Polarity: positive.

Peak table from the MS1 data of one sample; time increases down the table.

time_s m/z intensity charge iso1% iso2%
257 1836.399 5.3e1 - - -
257 1838.412 4.8e1 - - -
257 617.151 4.6e1 - - -
257 1211.304 3.7e1 - - -
257 558.262 2.0e1 - - -
258 650.092 6.1e1 1 66 -
258 1228.290 1.7e1 - - -
258 633.129 3.5e1 - - -
259 694.094 2.1e1 - - -
259 339.077 4.6e1 - - -
259 155.007 2.0e1 - - -
260 787.229 3.4e1 - - -
260 578.177 1.5e1 - - -
260 338.095 1.4e1 - - -
260 113.966 5.5e1 - - -
261 579.184 2.5e1 - - -
261 608.974 1.9e1 - - -
261 449.105 1.6e1 - - -
262 130.969 2.9e1 - - -
262 111.021 2.4e1 - - -
262 426.028 3.9e1 - - -
262 186.964 1.6e1 - - -
263 811.120 4.8e1 - - -
263 411.079 2.9e1 - - -
263 810.115 4.1e1 - - -
265 647.172 5.6e1 - - -
265 373.245 3.1e1 - - -
265 663.130 2.9e1 - - -
265 802.198 2.6e1 - - -
265 1304.266 6.1e1 1 62 -
265 647.159 4.8e1 - - -
265 649.147 2.5e1 - - -
266 840.122 2.9e1 - - -
266 785.194 2.8e1 - - -
266 559.046 2.7e1 - - -
266 216.107 1.6e1 - - -
267 518.215 1.7e1 - - -
267 102.091 1.9e1 - - -
268 593.161 3.3e1 - - -
269 496.223 5.8e1 - - -
269 537.230 1.6e1 - - -
269 577.162 3.9e1 - - -
269 177.058 1.7e1 - - -
269 437.162 1.1e1 - - -
270 359.238 3.0e1 - - -
270 111.982 1.3e1 - - -
270 536.229 5.4e1 - - -
270 100.509 1.1e1 - - -
271 716.135 2.5e1 - - -
271 130.969 3.0e1 - - -
271 158.008 1.5e1 - - -
272 154.996 2.6e1 - - -
273 211.103 1.6e1 - - -
273 711.177 2.7e1 - - -
273 497.229 1.9e1 - - -
274 182.987 1.5e1 - - -
275 593.168 4.5e1 - - -
275 788.227 3.1e1 - - -
275 756.303 2.1e1 - - -
275 112.018 1.4e1 - - -
276 113.966 5.6e1 - - -
276 111.022 3.7e1 - - -
276 130.969 3.0e1 - - -
277 223.143 2.1e1 - - -
277 581.169 2.4e1 - - -
277 115.963 1.5e1 - - -
278 356.232 5.5e1 - - -
278 626.196 4.5e1 - - -
278 767.174 3.3e1 - - -
278 107.072 2.4e1 - - -
278 233.085 6.1e1 - - -
279 369.126 4.1e1 - - -
279 596.169 5.8e1 - - -
279 137.062 5.5e1 - - -
280 468.240 4.7e1 - - -
281 165.057 5.7e1 - - -
281 540.249 6.2e1 - - -
283 558.180 1.8e1 - - -
284 128.954 3.2e1 - - -
284 158.005 2.2e1 - - -
284 129.130 2.0e1 - - -
284 626.184 2.2e1 - - -
284 757.211 1.9e1 - - -
284 568.232 1.6e1 - - -
285 699.073 3.0e1 - - -
285 479.129 2.5e1 - - -
286 158.966 5.3e1 - - -
286 102.093 2.3e1 - - -
286 686.259 1.5e1 - - -
286 209.085 1.4e1 - - -
286 813.202 1.3e1 - - -
286 597.166 1.1e1 - - -
287 788.223 1.1e1 - - -
287 285.178 2.9e1 - - -
288 578.153 3.1e1 - - -
288 110.019 2.0e1 - - -
288 465.224 1.4e1 - - -
289 130.970 3.5e1 - - -
289 225.078 2.8e1 - - -
289 758.366 2.4e1 - - -
290 375.010 5.5e1 - - -
290 165.060 3.1e1 - - -
290 799.219 1.4e1 - - -
290 854.146 6.2e1 - - -
290 428.074 3.5e1 - - -
290 679.096 3.2e1 - - -
290 851.257 2.1e1 - - -
290 856.122 2.0e1 - - -
291 745.201 5.8e1 - - -
291 800.697 5.4e1 - - -
291 807.238 4.5e1 - - -
291 395.194 3.0e1 - - -
291 1625.357 4.4e1 - - -
291 833.226 3.7e1 1 46 -
291 815.198 2.9e1 - - -
291 795.123 2.9e1 - - -
292 624.294 5.7e1 - - -
292 812.668 3.5e1 - - -
292 783.179 2.6e1 - - -
292 1264.347 4.8e1 - - -
292 793.188 4.6e1 - - -
292 813.189 3.2e1 - - -
293 1594.345 5.7e1 1 120 -
293 797.680 5.4e1 - - -
293 333.093 3.5e1 - - -
293 787.212 2.5e1 - - -
293 914.113 1.8e1 - - -
293 797.666 5.2e1 - - -
293 770.695 5.1e1 - - -
293 413.075 3.8e1 - - -
293 648.080 3.5e1 - - -
293 479.104 1.9e1 - - -
294 625.184 4.9e1 - - -
295 851.265 3.4e1 - - -
296 596.277 5.2e1 - - -
296 242.123 5.1e1 - - -
296 225.079 3.6e1 - - -
297 384.188 4.9e1 - - -
297 596.172 2.7e1 - - -
297 111.986 1.1e1 - - -
297 581.163 5.1e1 - - -
298 496.139 1.9e1 - - -
298 128.953 3.0e1 - - -
298 787.241 2.0e1 - - -
299 325.106 1.4e1 - - -
299 100.510 1.1e1 - - -
301 624.284 4.3e1 - - -
301 437.149 2.3e1 - - -
301 209.157 5.9e1 - - -
301 510.235 5.9e1 - - -
301 189.093 4.6e1 - - -
301 193.083 2.0e1 - - -
301 301.169 1.7e1 - - -
302 115.963 1.2e1 - - -
302 851.283 1.5e1 - - -
303 128.956 3.8e1 - - -
303 112.018 1.9e1 - - -
303 545.194 1.1e1 - - -
303 591.216 2.6e1 - - -
305 111.019 3.6e1 - - -
305 155.002 3.1e1 - - -
306 177.057 2.8e1 - - -
307 552.254 4.9e1 1 33 -
307 351.078 4.1e1 - - -
307 833.222 3.6e1 - - -
307 318.032 2.9e1 - - -
307 130.011 1.1e1 - - -
308 569.181 3.6e1 - - -
308 110.021 1.2e1 - - -
308 133.105 4.1e1 - - -
308 393.200 4.0e1 - - -
309 158.964 6.1e1 - - -
310 799.182 3.5e1 - - -
311 655.197 3.2e1 - - -
311 607.172 2.4e1 - - -
311 619.248 1.2e1 - - -
311 639.201 5.0e1 - - -
311 336.190 3.0e1 - - -
312 114.974 1.5e1 - - -
312 538.234 1.1e1 - - -
313 357.137 5.0e1 - - -
313 393.183 2.9e1 - - -
313 110.021 1.2e1 - - -
313 551.255 1.2e1 - - -
314 743.248 3.4e1 - - -
314 416.273 2.9e1 - - -
314 550.240 2.7e1 - - -
314 105.035 5.4e1 - - -
314 772.214 4.3e1 - - -
315 401.167 4.7e1 - - -
315 402.164 1.5e1 - - -
316 158.011 1.2e1 - - -
317 1285.249 1.1e1 - - -
317 757.197 4.4e1 - - -
317 829.192 4.1e1 - - -
317 766.290 1.6e1 - - -
318 1532.312 2.7e1 - - -
318 592.059 5.3e1 - - -
318 1017.272 2.4e1 1 57 -
318 497.170 2.1e1 - - -
